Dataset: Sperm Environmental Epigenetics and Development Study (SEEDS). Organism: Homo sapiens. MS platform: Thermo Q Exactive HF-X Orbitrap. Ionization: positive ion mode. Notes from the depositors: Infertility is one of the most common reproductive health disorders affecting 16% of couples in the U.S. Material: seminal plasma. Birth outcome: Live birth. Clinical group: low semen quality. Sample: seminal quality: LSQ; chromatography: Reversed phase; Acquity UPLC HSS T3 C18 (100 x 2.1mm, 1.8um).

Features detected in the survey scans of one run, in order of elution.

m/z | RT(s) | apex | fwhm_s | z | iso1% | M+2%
181.0497 | 863 | 2.0e7 | 9 | 1 | 9 | -
279.1591 | 863 | 1.6e7 | 5 | 1 | 19 | -
205.0861 | 863 | 1.9e6 | 13 | - | - | -
121.0286 | 863 | 1.3e6 | 8 | - | - | -
281.1722 | 863 | 9.6e5 | 5 | - | - | -
359.2193 | 865 | 4.1e6 | 6 | - | - | -
319.2267 | 865 | 1.0e6 | 9 | - | - | -
669.4370 | 865 | 9.6e5 | 6 | - | - | -
73.0649 | 866 | 9.1e6 | 65 | - | - | -
782.5213 | 866 | 3.5e6 | 6 | 1 | 57 | -
317.2111 | 868 | 1.0e7 | 6 | - | - | -
299.2005 | 868 | 7.5e6 | 8 | - | - | -
87.0805 | 871 | 1.1e7 | 82 | - | - | -
122.9750 | 871 | 1.1e7 | 52 | - | - | -
219.1745 | 871 | 6.9e6 | 6 | - | - | -
339.2506 | 872 | 1.6e7 | 6 | - | - | -
163.9877 | 872 | 1.4e7 | 6 | - | - | -
313.2737 | 872 | 4.0e6 | 8 | - | - | -
293.2086 | 872 | 3.7e6 | 6 | 1 | 17 | -
651.4263 | 872 | 1.5e6 | 16 | - | - | -
285.2424 | 872 | 9.7e5 | 6 | - | - | -
289.1773 | 874 | 1.9e6 | 6 | - | - | -
232.1071 | 874 | 1.4e6 | 5 | - | - | -
118.9791 | 876 | 1.7e7 | 8 | - | - | -
339.1930 | 876 | 3.2e6 | 6 | - | - | -
691.4191 | 877 | 1.6e6 | 19 | 1 | 40 | -
317.2113 | 877 | 1.2e6 | 8 | - | - | -
372.3472 | 879 | 4.0e6 | 6 | - | - | -
134.0355 | 879 | 9.4e5 | 216 | - | - | -
448.2518 | 880 | 3.4e6 | 5 | - | - | -
269.2086 | 880 | 2.1e6 | 6 | - | - | -
295.2241 | 882 | 1.9e6 | 5 | - | - | -
149.0108 | 882 | 1.7e6 | 16 | - | - | -
151.0054 | 887 | 2.1e7 | 32 | - | - | -
118.9791 | 887 | 1.7e7 | 16 | - | - | -
163.9877 | 887 | 1.5e7 | 87 | - | - | -
122.9750 | 887 | 1.3e7 | 30 | - | - | -
182.0237 | 887 | 1.2e7 | 93 | - | - | -
269.2085 | 887 | 3.3e6 | 6 | - | - | -
165.0609 | 887 | 2.3e6 | 182 | - | - | -
153.9589 | 887 | 1.7e6 | 179 | - | - | -
156.9530 | 887 | 1.6e6 | 213 | - | - | -
196.0139 | 887 | 1.1e6 | 173 | - | - | -
279.2318 | 888 | 2.0e6 | 8 | - | - | -
319.2245 | 888 | 2.0e6 | 6 | - | - | -
118.9792 | 892 | 1.5e7 | 8 | - | - | -
313.2348 | 892 | 1.9e6 | 6 | - | - | -
370.3680 | 893 | 1.4e7 | 6 | 1 | 22 | -
344.3160 | 893 | 1.6e6 | 6 | - | - | -
311.2944 | 893 | 8.7e5 | 6 | - | - | -
343.2244 | 895 | 5.3e6 | 5 | - | - | -
303.2319 | 895 | 4.9e6 | 5 | - | - | -
199.1693 | 903 | 5.4e6 | 5 | - | - | -
249.1824 | 903 | 1.1e6 | 5 | - | - | -
132.9584 | 904 | 1.1e7 | 98 | 1 | 3 | -
131.9615 | 904 | 3.4e6 | 216 | - | - | -
163.1119 | 904 | 9.8e5 | 5 | - | - | -
186.9820 | 904 | 8.5e5 | 204 | - | - | -
425.2147 | 906 | 1.7e7 | 5 | 1 | 21 | -
129.0304 | 906 | 1.2e7 | 40 | - | - | -
395.2769 | 906 | 4.0e6 | 6 | 1 | 21 | -
369.3516 | 906 | 2.7e6 | 38 | 1 | 31 | -
355.2843 | 906 | 1.5e6 | 6 | - | - | -
123.0993 | 906 | 9.2e5 | 122 | - | - | -
319.2243 | 907 | 4.2e6 | 9 | 1 | 16 | -
321.2400 | 909 | 2.8e6 | 8 | - | - | -
311.2192 | 909 | 1.2e6 | 8 | - | - | -
305.2472 | 910 | 3.5e6 | 5 | - | - | -
283.2243 | 910 | 2.6e6 | 5 | - | - | -
400.3786 | 910 | 1.7e6 | 5 | - | - | -
154.9558 | 912 | 5.0e6 | 180 | - | - | -
759.3669 | 914 | 8.9e5 | 74 | - | - | -
283.2242 | 917 | 3.5e6 | 6 | - | - | -
760.3645 | 917 | 1.5e6 | 77 | - | - | -
758.8667 | 918 | 1.2e6 | 77 | - | - | -
327.2506 | 920 | 2.2e6 | 5 | - | - | -
309.2400 | 920 | 1.3e6 | 8 | - | - | -
116.9860 | 923 | 2.2e7 | 33 | - | - | -
331.2243 | 923 | 1.6e6 | 8 | - | - | -
307.2243 | 923 | 1.5e6 | 10 | - | - | -
228.2323 | 925 | 2.3e6 | 5 | - | - | -
323.2557 | 926 | 3.7e6 | 6 | 1 | 20 | -
375.2507 | 926 | 1.3e6 | 6 | - | - | -
283.2632 | 926 | 1.0e6 | 13 | - | - | -
118.9791 | 928 | 1.5e7 | 22 | - | - | -
129.0304 | 928 | 1.4e7 | 14 | - | - | -
122.9750 | 928 | 1.3e7 | 14 | - | - | -
321.2401 | 928 | 7.0e6 | 10 | 1 | 18 | -
172.9789 | 930 | 1.2e6 | 39 | - | - | -
463.3034 | 930 | 9.6e5 | 6 | - | - | -
313.2737 | 931 | 3.3e6 | 9 | 1 | 20 | -
95.0856 | 931 | 2.1e6 | 6 | - | - | -
167.9829 | 933 | 1.0e7 | 35 | - | - | -
297.2400 | 933 | 5.9e6 | 6 | - | - | -
429.2613 | 933 | 2.8e6 | 8 | - | - | -
759.8642 | 933 | 1.6e6 | 68 | 1 | 63 | -
91.0543 | 934 | 2.5e6 | 6 | - | - | -
425.1096 | 939 | 9.0e5 | 14 | - | - | -
277.2137 | 940 | 1.0e6 | 8 | - | - | -
151.0053 | 942 | 1.7e7 | 5 | - | - | -
313.2736 | 942 | 1.0e7 | 6 | - | - | -
297.2399 | 942 | 7.5e6 | 6 | - | - | -
311.2556 | 942 | 2.5e6 | 8 | - | - | -
341.2663 | 945 | 3.1e6 | 8 | - | - | -
757.8673 | 945 | 9.1e5 | 127 | - | - | -
167.9828 | 947 | 1.4e7 | 14 | - | - | -
309.2399 | 947 | 8.2e5 | 11 | - | - | -
151.0054 | 948 | 1.9e7 | 22 | - | - | -
118.9791 | 948 | 1.4e7 | 10 | - | - | -
107.0493 | 948 | 4.2e6 | 43 | - | - | -
553.4598 | 948 | 3.3e6 | 46 | 1 | 39 | 9
129.0304 | 950 | 1.6e7 | 17 | - | - | -
122.9749 | 950 | 1.4e7 | 10 | - | - | -
522.3558 | 950 | 8.0e6 | 5 | - | - | -
339.2892 | 952 | 3.1e6 | 8 | - | - | -
167.9828 | 953 | 2.0e7 | 6 | - | - | -
339.2504 | 953 | 1.3e7 | 6 | - | - | -
277.2136 | 953 | 1.3e6 | 6 | - | - | -
129.0303 | 956 | 1.8e7 | 13 | - | - | -
121.9874 | 956 | 1.0e7 | 90 | - | - | -
355.2817 | 956 | 1.2e6 | 8 | - | - | -
156.9562 | 958 | 4.0e6 | 145 | - | - | -
652.5156 | 958 | 3.5e6 | 6 | - | - | -
309.2762 | 958 | 9.3e5 | 17 | - | - | -
378.3342 | 963 | 2.9e6 | 5 | - | - | -
297.2787 | 963 | 1.8e6 | 8 | - | - | -
337.2712 | 964 | 7.0e6 | 6 | - | - | -
338.3417 | 964 | 1.2e6 | 6 | - | - | -
73.0649 | 966 | 1.8e7 | 102 | 1 | 4 | -
335.2556 | 966 | 2.6e6 | 6 | - | - | -
75.0441 | 967 | 1.6e7 | 94 | 1 | 3 | -
83.0604 | 967 | 1.5e7 | 141 | - | - | -
122.9749 | 967 | 1.5e7 | 14 | 1 | 2 | -
121.9873 | 967 | 1.1e7 | 11 | - | - | -
464.3137 | 967 | 5.7e6 | 5 | - | - | -
96.0421 | 967 | 3.1e6 | 106 | - | - | -
434.3055 | 967 | 8.4e5 | 20 | - | - | -
525.3793 | 970 | 1.9e7 | 9 | - | - | -
359.2437 | 970 | 1.9e7 | 4 | 2 | 32 | -
109.1013 | 970 | 1.8e7 | 4 | - | - | -
350.2579 | 970 | 1.2e7 | 4 | - | - | -
433.2094 | 970 | 1.1e7 | 10 | 1 | 14 | 43
81.0699 | 970 | 8.0e6 | 4 | - | - | -
407.2747 | 970 | 7.9e6 | 4 | - | - | -
123.1169 | 970 | 7.7e6 | 4 | - | - | -
337.2920 | 970 | 6.9e6 | 4 | - | - | -
360.2408 | 970 | 6.7e6 | 4 | - | - | -
88.5657 | 970 | 6.5e6 | 4 | - | - | -
358.2438 | 970 | 5.9e6 | 9 | - | - | -
369.2402 | 970 | 5.7e6 | 4 | - | - | -
137.1326 | 970 | 5.0e6 | 4 | - | - | -
458.2329 | 970 | 4.0e6 | 4 | - | - | -
787.6693 | 970 | 3.3e6 | 6 | 1 | 60 | -
83.0855 | 970 | 2.0e6 | 6 | - | - | -
94.0414 | 970 | 1.6e6 | 4 | - | - | -
416.2217 | 970 | 1.5e6 | 10 | - | - | -
430.2122 | 970 | 1.2e6 | 10 | - | - | -
88.3148 | 971 | 2.2e7 | 6 | - | - | -
813.6852 | 971 | 1.1e7 | 4 | 1 | 53 | 11
431.2091 | 971 | 7.4e6 | 12 | 1 | 17 | -
434.2059 | 971 | 3.4e6 | 12 | - | - | -
415.2368 | 971 | 3.0e6 | 10 | - | - | -
411.2244 | 971 | 2.4e6 | 9 | - | - | -
385.2034 | 971 | 1.3e6 | 9 | - | - | -
156.0997 | 971 | 1.2e6 | 7 | - | - | -
140.0764 | 974 | 3.0e6 | 31 | - | - | -
168.9858 | 974 | 9.4e5 | 27 | - | - | -
305.2474 | 979 | 1.7e7 | 8 | - | - | -
339.2893 | 982 | 4.4e6 | 5 | - | - | -
265.2526 | 982 | 3.9e6 | 6 | - | - | -
325.2712 | 982 | 1.4e6 | 9 | - | - | -
357.2999 | 984 | 5.0e6 | 6 | - | - | -
122.9851 | 984 | 2.2e6 | 16 | - | - | -
369.2976 | 984 | 1.5e6 | 11 | - | - | -
151.0054 | 985 | 1.8e7 | 17 | - | - | -
550.6292 | 985 | 1.5e6 | 5 | - | - | -
122.9750 | 987 | 1.8e7 | 14 | - | - | -
75.0441 | 987 | 1.7e7 | 17 | - | - | -
83.0604 | 987 | 1.7e7 | 17 | - | - | -
157.0837 | 987 | 1.2e7 | 19 | - | - | -
337.2712 | 990 | 1.4e7 | 6 | - | - | -
158.9642 | 993 | 2.6e6 | 56 | - | - | -
617.5120 | 993 | 2.1e6 | 14 | 1 | 42 | -
339.2869 | 995 | 1.4e7 | 9 | - | - | -
379.2819 | 996 | 3.8e6 | 6 | - | - | -
121.9873 | 998 | 1.3e7 | 22 | - | - | -
167.9881 | 998 | 3.3e6 | 6 | - | - | -
387.2750 | 1001 | 1.8e7 | 4 | - | - | -
299.2942 | 1001 | 1.2e7 | 4 | - | - | -
369.2998 | 1001 | 1.1e7 | 9 | - | - | -
461.2407 | 1001 | 1.1e7 | 9 | - | - | -
95.0856 | 1001 | 7.2e6 | 6 | - | - | -
95.5734 | 1001 | 7.1e6 | 9 | - | - | -
462.2377 | 1001 | 6.2e6 | 9 | - | - | -
365.3237 | 1001 | 5.9e6 | 7 | - | - | -
109.1013 | 1001 | 5.1e6 | 6 | - | - | -
435.3058 | 1001 | 4.8e6 | 7 | - | - | -
123.1169 | 1001 | 2.5e6 | 6 | - | - | -
81.0699 | 1001 | 2.3e6 | 6 | - | - | -
156.0996 | 1001 | 1.9e6 | 7 | - | - | -
439.2561 | 1001 | 1.7e6 | 9 | - | - | -
460.2436 | 1001 | 1.6e6 | 9 | - | - | -
137.1326 | 1001 | 1.3e6 | 6 | - | - | -
416.2327 | 1002 | 1.4e6 | 9 | - | - | -
413.2343 | 1002 | 1.3e6 | 9 | - | - | -
122.9851 | 1004 | 3.4e6 | 20 | - | - | -
83.0604 | 1009 | 1.9e7 | 22 | - | - | -
121.9873 | 1009 | 1.6e7 | 9 | - | - | -
163.0390 | 1012 | 2.2e7 | 5 | - | - | -
813.6856 | 1013 | 1.4e6 | 11 | - | - | -
104.1071 | 1015 | 2.3e7 | 28 | - | - | -
393.2974 | 1015 | 1.4e7 | 8 | - | - | -
192.0085 | 1018 | 2.2e7 | 51 | - | - | -
121.9873 | 1018 | 2.1e7 | 11 | - | - | -
173.0289 | 1018 | 1.6e7 | 22 | - | - | -
667.5281 | 1021 | 1.7e6 | 8 | 1 | 52 | -
427.2821 | 1021 | 1.2e6 | 8 | - | - | -
789.6854 | 1023 | 9.3e5 | 8 | 1 | 45 | -
168.9859 | 1024 | 3.6e6 | 24 | - | - | -
87.0821 | 1024 | 9.7e5 | 17 | - | - | -
350.9875 | 1024 | 8.7e5 | 45 | - | - | -
153.0057 | 1026 | 1.7e7 | 27 | - | - | -
122.9851 | 1027 | 6.5e6 | 24 | - | - | -
524.2988 | 1027 | 8.8e5 | 10 | - | - | -
151.0053 | 1029 | 1.8e7 | 47 | - | - | -
157.0837 | 1029 | 1.7e7 | 43 | - | - | -
643.5278 | 1032 | 1.1e6 | 13 | - | - | -
150.9700 | 1032 | 8.9e5 | 21 | - | - | -
153.0057 | 1034 | 2.1e7 | 8 | - | - | -
419.3155 | 1034 | 1.4e7 | 8 | 1 | 27 | -
801.6852 | 1034 | 3.1e6 | 11 | 1 | 43 | -
145.1337 | 1034 | 2.4e6 | 70 | - | - | -
166.9807 | 1034 | 1.6e6 | 27 | - | - | -
815.7013 | 1034 | 1.2e6 | 10 | - | - | -
522.2383 | 1034 | 1.1e6 | 10 | - | - | -
521.2411 | 1034 | 1.1e6 | 8 | - | - | -
110.3224 | 1034 | 1.0e6 | 10 | - | - | -
464.3735 | 1034 | 8.7e5 | 10 | - | - | -
313.1620 | 1034 | 8.2e5 | 52 | - | - | -
149.0235 | 1035 | 6.3e6 | 14 | 1 | 9 | -
181.0496 | 1035 | 3.9e6 | 13 | - | - | -
163.0391 | 1035 | 3.8e6 | 14 | - | - | -
859.6071 | 1035 | 3.0e6 | 8 | 1 | 50 | -
878.7303 | 1035 | 1.9e6 | 29 | 1 | 34 | -
167.9785 | 1035 | 1.2e6 | 32 | - | - | -
120.9768 | 1035 | 9.1e5 | 33 | - | - | -
903.7429 | 1035 | 8.7e5 | 33 | 1 | 67 | -
455.3134 | 1040 | 7.0e6 | 8 | 1 | 30 | -
877.7270 | 1040 | 3.1e6 | 27 | - | - | -
433.3314 | 1040 | 9.2e5 | 8 | - | - | -
153.0058 | 1042 | 2.0e7 | 8 | - | - | -
166.9809 | 1042 | 1.9e6 | 43 | - | - | -
166.9813 | 1042 | 1.7e6 | 36 | - | - | -
118.1202 | 1042 | 8.9e5 | 63 | - | - | -
569.4546 | 1045 | 1.6e6 | 6 | - | - | -
153.0058 | 1047 | 2.2e7 | 14 | - | - | -
184.0735 | 1047 | 1.8e6 | 6 | - | - | -
834.6807 | 1048 | 6.5e6 | 8 | 1 | 64 | -
812.6984 | 1048 | 1.0e6 | 6 | - | - | -
108.0809 | 1050 | 1.8e7 | 63 | - | - | -
644.5960 | 1053 | 1.4e7 | 10 | 1 | 44 | 10
604.6035 | 1053 | 4.6e6 | 10 | 1 | 46 | -
622.6141 | 1053 | 2.8e6 | 8 | 1 | 44 | -
157.0837 | 1058 | 2.0e7 | 21 | - | - | -
123.9931 | 1058 | 1.3e7 | 59 | - | - | -
469.3291 | 1058 | 1.3e7 | 6 | 1 | 31 | -
167.9794 | 1058 | 1.1e6 | 19 | - | - | -
134.9587 | 1062 | 2.1e7 | 68 | - | - | -
151.0054 | 1062 | 1.8e7 | 41 | - | - | -
447.3449 | 1062 | 3.0e6 | 13 | 1 | 28 | -
670.6116 | 1064 | 6.7e6 | 8 | 1 | 41 | 9
630.6189 | 1064 | 2.2e6 | 8 | - | - | -
648.6295 | 1064 | 1.4e6 | 8 | - | - | -
168.9761 | 1064 | 8.3e5 | 70 | - | - | -
123.9931 | 1069 | 1.3e7 | 14 | - | - | -
168.9859 | 1069 | 4.8e6 | 19 | - | - | -
239.1060 | 1069 | 8.5e5 | 30 | - | - | -
436.8127 | 1077 | 1.8e6 | 8 | - | - | -
436.3136 | 1077 | 1.3e6 | 6 | - | - | -
619.5279 | 1077 | 1.3e6 | 8 | - | - | -
837.6831 | 1078 | 8.6e6 | 8 | 1 | 48 | 12
435.3136 | 1078 | 1.1e6 | 6 | - | - | -
815.7013 | 1080 | 1.1e7 | 10 | 1 | 51 | -
168.9762 | 1080 | 9.5e5 | 54 | - | - | -
167.9790 | 1081 | 1.3e6 | 60 | - | - | -
806.5707 | 1085 | 1.2e7 | 6 | 1 | 54 | -
478.3295 | 1085 | 1.4e6 | 6 | - | - | -
123.9931 | 1086 | 1.4e7 | 21 | - | - | -
167.9879 | 1086 | 7.1e6 | 8 | - | - | -
118.1252 | 1088 | 1.0e6 | 27 | - | - | -
87.0819 | 1088 | 8.7e5 | 59 | - | - | -
780.5523 | 1091 | 4.4e6 | 5 | - | - | -
758.5702 | 1093 | 1.4e7 | 6 | 1 | 48 | -
166.9811 | 1093 | 2.4e6 | 27 | - | - | -
167.9787 | 1093 | 1.4e6 | 68 | - | - | -
134.9587 | 1094 | 2.1e7 | 24 | - | - | -
157.0837 | 1097 | 2.0e7 | 38 | - | - | -
645.5435 | 1097 | 2.1e6 | 6 | - | - | -
784.5862 | 1102 | 4.9e6 | 8 | 1 | 49 | -
731.6072 | 1104 | 6.4e6 | 8 | 1 | 48 | -
806.5684 | 1104 | 3.4e6 | 8 | 1 | 45 | -
753.5889 | 1104 | 3.1e6 | 6 | 1 | 50 | -
166.9816 | 1105 | 1.9e6 | 14 | - | - | -
814.5732 | 1107 | 1.9e7 | 6 | - | - | -
724.5285 | 1107 | 7.9e6 | 6 | - | - | -
658.6116 | 1107 | 1.9e6 | 6 | - | - | -
184.0736 | 1107 | 9.4e5 | 13 | - | - | -
734.5703 | 1109 | 1.4e7 | 6 | 1 | 44 | -
669.5589 | 1109 | 7.7e6 | 6 | 1 | 38 | -
553.4599 | 1109 | 2.0e6 | 6 | - | - | -
877.7269 | 1109 | 1.3e6 | 11 | - | - | -
810.6019 | 1110 | 2.0e6 | 6 | - | - | -
760.5859 | 1115 | 1.7e7 | 6 | 1 | 46 | -
782.5679 | 1115 | 9.9e6 | 5 | 1 | 47 | -
409.2551 | 1115 | 2.0e6 | 5 | - | - | -
585.4497 | 1118 | 3.2e6 | 5 | - | - | -
834.6023 | 1120 | 2.4e6 | 5 | - | - | -
166.9882 | 1121 | 2.9e6 | 17 | - | - | -
744.5548 | 1124 | 2.8e6 | 5 | - | - | -
150.9701 | 1124 | 1.7e6 | 76 | - | - | -
569.4546 | 1126 | 4.5e6 | 5 | - | - | -
786.6020 | 1128 | 3.9e6 | 11 | 1 | 53 | -
808.5837 | 1128 | 1.2e6 | 8 | 1 | 58 | -
166.9810 | 1129 | 2.2e6 | 21 | - | - | -
123.9931 | 1132 | 1.4e7 | 21 | - | - | -
588.5333 | 1132 | 2.8e6 | 6 | - | - | -
702.5440 | 1137 | 4.2e6 | 6 | - | - | -
901.7270 | 1137 | 1.6e6 | 16 | 1 | 64 | -
168.9859 | 1140 | 5.1e6 | 19 | - | - | -
663.4544 | 1144 | 1.7e7 | 6 | 1 | 44 | -
812.6176 | 1144 | 2.8e6 | 6 | - | - | -
759.6383 | 1145 | 1.1e7 | 6 | 1 | 45 | -
781.6202 | 1145 | 2.7e6 | 5 | - | - | -
166.9808 | 1150 | 3.0e6 | 37 | - | - | -
152.9694 | 1150 | 2.8e6 | 132 | - | - | -
159.9824 | 1156 | 2.2e7 | 132 | - | - | -
672.6274 | 1158 | 1.1e7 | 9 | 1 | 51 | 12
632.6348 | 1158 | 2.7e6 | 9 | 1 | 47 | -
650.6454 | 1158 | 2.1e6 | 9 | 1 | 49 | -
788.6176 | 1161 | 2.7e6 | 8 | 1 | 52 | -
785.6542 | 1161 | 1.4e6 | 11 | - | - | -
